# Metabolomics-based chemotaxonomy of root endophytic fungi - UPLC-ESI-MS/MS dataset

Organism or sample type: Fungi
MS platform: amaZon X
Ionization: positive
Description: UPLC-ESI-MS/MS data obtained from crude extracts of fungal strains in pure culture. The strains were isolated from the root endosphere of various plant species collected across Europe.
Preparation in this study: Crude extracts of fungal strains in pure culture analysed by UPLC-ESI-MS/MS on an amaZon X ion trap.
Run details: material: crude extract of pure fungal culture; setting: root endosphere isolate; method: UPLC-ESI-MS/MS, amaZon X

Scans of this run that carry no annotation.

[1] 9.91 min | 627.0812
>25%: 349.150, 350.103, 419.207, 469.152. <25%: 334.070, 420.194, 470.117, 607.140, 609.260, 610.237.

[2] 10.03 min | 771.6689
>25%: 741.362, 742.314, 753.363. <25%: 597.246, 711.341, 712.332, 723.329, 736.216, 743.341, 754.322.

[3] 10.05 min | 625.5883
>25%: 607.180, 608.182. <25%: 289.092, 349.080, 424.171, 469.164, 491.079, 495.224, 589.191, 609.235.

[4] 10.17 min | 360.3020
>25%: 332.164, 342.178. <25%: 144.050, 161.126, 163.155, 170.058, 184.083, 191.190, 200.056, 343.191.

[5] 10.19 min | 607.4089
>25%: 271.080, 277.138, 283.134, 289.117, 301.081, 571.102, 589.194. <25%: 290.150, 295.004, 553.070.

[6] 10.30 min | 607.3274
>25%: 271.176, 289.123, 403.163, 589.259, 590.261. <25%: 453.124, 505.212, 570.382, 571.086, 591.266.

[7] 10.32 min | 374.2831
>25%: 356.135. <25%: 144.097, 175.150, 184.042, 188.952, 213.166, 346.243, 354.282, 355.148, 357.171.

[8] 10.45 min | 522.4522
>25%: 184.054, 504.309, 505.286. <25%: 184.944, 315.098, 365.123, 366.086, 503.298, 504.892, 506.239.

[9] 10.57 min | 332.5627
>25%: 240.255. <25%: 153.143, 163.053, 219.044, 224.897, 233.070, 240.755, 275.116, 314.286, 315.054.

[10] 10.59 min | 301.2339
>25%: 256.960, 265.135, 283.084, 299.340. <25%: 193.022, 212.959, 241.126, 243.089, 249.053, 255.027.

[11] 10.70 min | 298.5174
>25%: 133.050, 230.991, 279.171, 281.272. <25%: 257.116.

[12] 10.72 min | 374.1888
>25%: 346.202, 356.186. <25%: 144.090, 170.026, 175.114, 177.209, 184.077, 200.085, 347.181, 357.165.

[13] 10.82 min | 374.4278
>25%: 346.218, 356.187, 357.189. <25%: 144.083, 170.096, 175.127, 177.144, 184.121, 200.085, 347.208.

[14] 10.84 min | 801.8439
>25%: 637.126, 741.257, 770.268, 771.270, 772.268. <25%: 428.116, 430.082, 638.102, 742.328, 773.339.

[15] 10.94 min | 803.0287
>25%: 430.124, 741.290, 770.294, 771.283, 772.300, 773.282. <25%: 400.171, 428.154, 742.316, 774.254.

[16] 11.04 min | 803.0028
>25%: 430.119, 741.320, 770.328, 771.278, 772.261, 773.266. <25%: 637.144, 638.180, 742.289, 743.324.

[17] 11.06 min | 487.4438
>25%: 367.270, 407.300, 408.299. <25%: 363.338, 368.259, 415.089, 445.188, 458.174, 459.189, 469.176.

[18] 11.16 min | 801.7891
>25%: 637.149, 638.125, 770.289, 771.292. <25%: 430.113, 741.318, 752.294, 769.345, 772.262, 773.230.

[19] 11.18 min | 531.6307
>25%: 411.284, 412.270, 451.315, 500.242, 501.247. <25%: 452.325, 502.233, 511.331, 512.355, 513.340.

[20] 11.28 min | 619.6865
>25%: 499.335, 500.302. <25%: 455.299, 501.378, 537.255, 539.294, 540.326, 561.369.

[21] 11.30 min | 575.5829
>25%: 455.307, 456.328, 495.286, 517.313, 541.232, 559.262. <25%: 481.199, 496.306, 499.229, 544.184.

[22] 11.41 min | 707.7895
>25%: 587.364, 588.364. <25%: 543.303, 589.339, 627.340, 676.364, 678.406.

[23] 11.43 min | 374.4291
>25%: 346.190, 356.200, 357.187. <25%: 170.057, 175.147, 177.140, 184.061, 200.058, 205.167, 347.219.

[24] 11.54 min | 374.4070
>25%: 346.185, 356.187. <25%: 170.056, 175.154, 177.160, 184.133, 200.100, 205.155, 347.210, 357.172.

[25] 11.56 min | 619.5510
>25%: 499.326, 500.316. <25%: 437.202, 501.250, 539.287, 540.195, 561.312, 583.178, 600.086, 601.188.

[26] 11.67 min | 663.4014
>25%: 543.331, 544.373. <25%: 336.126, 449.263, 481.170, 545.353, 549.230, 550.331, 596.291, 607.392.

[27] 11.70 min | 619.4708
>25%: 499.299. <25%: 265.158, 437.215, 500.311, 501.266, 539.305, 540.328, 599.633, 601.238, 602.103.

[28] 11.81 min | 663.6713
>25%: 543.320, 544.373. <25%: 336.097, 481.220, 549.241, 550.256, 551.252, 597.096, 607.375, 645.546.

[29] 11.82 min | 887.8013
>25%: 383.188, 455.208, 773.311. <25%: 384.186, 456.204, 527.189, 641.161, 755.363, 774.300, 869.408.

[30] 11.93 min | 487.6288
>25%: 303.241, 387.052, 411.309, 427.194, 428.082, 429.153, 445.358, 468.417, 469.250, 470.244.

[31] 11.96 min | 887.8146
>25%: 379.307, 383.166, 455.171, 456.213, 529.176, 641.231, 773.362, 774.304, 869.404. <25%: 377.257.

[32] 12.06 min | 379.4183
>25%: 145.119, 253.151, 295.224, 309.223. <25%: 185.058, 199.150, 254.152, 255.178, 267.162, 296.203.

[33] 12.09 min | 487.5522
>25%: 407.210, 408.303, 409.325, 445.297, 468.929, 469.253, 470.283, 471.186, 471.340, 475.835.

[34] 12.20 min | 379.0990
>25%: 157.094, 159.106, 171.076, 197.075, 199.129, 251.154, 253.127, 295.196, 309.195. <25%: 172.096.

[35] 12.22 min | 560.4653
>25%: 391.281, 401.271, 409.283, 427.283, 542.268, 543.289. <25%: 381.253, 383.202, 393.254, 428.299.

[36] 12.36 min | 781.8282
>25%: 779.504. <25%: 323.216, 437.278, 438.237, 452.338, 503.342, 504.281, 722.475, 763.391, 764.507.

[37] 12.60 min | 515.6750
>25%: 415.233, 418.338, 457.327, 469.301, 498.373. <25%: 416.140, 439.077, 473.046, 475.157, 496.255.

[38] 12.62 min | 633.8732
>25%: 617.252. <25%: 317.226, 341.117, 395.263, 396.207, 493.205, 591.252, 599.323, 615.448, 618.226.

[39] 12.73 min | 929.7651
>25%: 311.085, 425.177, 455.174. <25%: 426.207, 456.157, 497.198, 527.161, 569.168, 815.368, 911.429.

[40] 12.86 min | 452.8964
>25%: 312.354. <25%: 172.171, 184.170, 310.369, 311.377, 313.356.

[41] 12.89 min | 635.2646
>25%: 617.256, 618.281, 633.403. <25%: 391.287, 476.334, 542.273, 591.160, 599.202, 615.216, 616.303.

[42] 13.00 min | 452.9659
>25%: 295.092, 309.130, 313.358, 325.117, 410.237, 411.226, 413.218. <25%: 431.701, 432.191, 432.798.

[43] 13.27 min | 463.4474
>25%: 337.071, 355.221, 445.270. <25%: 184.159, 356.127, 385.291, 404.327, 406.261, 444.217, 447.232.

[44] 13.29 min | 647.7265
>25%: 385.165, 441.236, 442.212, 591.340. <25%: 329.089, 592.322, 603.233, 611.501, 629.300, 630.318.

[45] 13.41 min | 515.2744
>25%: 257.268, 284.221, 395.249, 435.300, 436.280, 496.228, 497.180. <25%: 283.266, 473.139, 498.169.

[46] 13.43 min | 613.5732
>25%: 425.111, 473.151, 527.140, 542.218, 566.179, 577.335, 594.172, 595.264, 596.276, 597.497.

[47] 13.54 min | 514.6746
>25%: 240.266, 423.497, 435.335. <25%: 241.230, 256.255, 268.311, 434.865, 473.047, 496.345, 497.024.

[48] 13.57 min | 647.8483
>25%: 347.182, 385.214, 396.197, 441.279, 509.172, 527.456, 591.325, 603.290, 629.255, 630.288.

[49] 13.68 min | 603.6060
>25%: 483.354, 484.328. <25%: 239.008, 265.098, 439.319, 485.383, 499.363, 523.353, 524.369, 563.045.

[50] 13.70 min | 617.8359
>25%: 499.312, 536.242, 537.280, 538.271, 539.339. <25%: 263.172, 308.316, 476.241, 500.287, 600.541.

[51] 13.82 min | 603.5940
>25%: 483.349, 523.335. <25%: 239.036, 295.231, 321.339, 484.325, 485.296, 524.360, 557.301, 561.347.

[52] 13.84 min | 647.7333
>25%: 527.372, 528.356. <25%: 441.224, 529.312, 543.387, 567.317, 568.315, 591.367, 645.475.

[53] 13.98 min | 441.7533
>25%: 186.112, 216.103, 295.115, 303.265, 315.167, 340.130, 345.218, 355.011, 422.269, 425.280.

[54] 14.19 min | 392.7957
>25%: 148.993, 167.000, 279.099, 375.246. <25%: 113.106, 150.027, 249.100, 260.907, 267.178, 376.198.

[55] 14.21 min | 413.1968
>25%: 301.073. <25%: 157.053, 170.986, 189.083, 190.011, 283.107, 285.136, 302.045, 365.174, 395.485.

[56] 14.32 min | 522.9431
>25%: 270.297, 298.340, 299.343. <25%: 268.319, 269.222, 296.360, 462.272, 477.524, 478.397, 514.790.

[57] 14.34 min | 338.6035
>25%: 303.294, 321.276, 322.339. <25%: 109.123, 135.148, 149.116, 177.197, 191.161, 233.204, 304.245.

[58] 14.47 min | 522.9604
>25%: 270.239, 271.251, 298.343, 465.229. <25%: 296.340, 415.679, 458.213, 463.251, 481.267, 503.286.

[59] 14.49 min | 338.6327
>25%: 303.184, 304.225, 321.327. <25%: 124.084, 125.131, 153.112, 177.089, 226.184, 240.175, 322.305.

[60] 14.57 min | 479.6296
>25%: 197.127. <25%: 198.036, 239.118, 348.209, 351.147, 353.188, 434.792, 451.336, 461.201, 462.403.
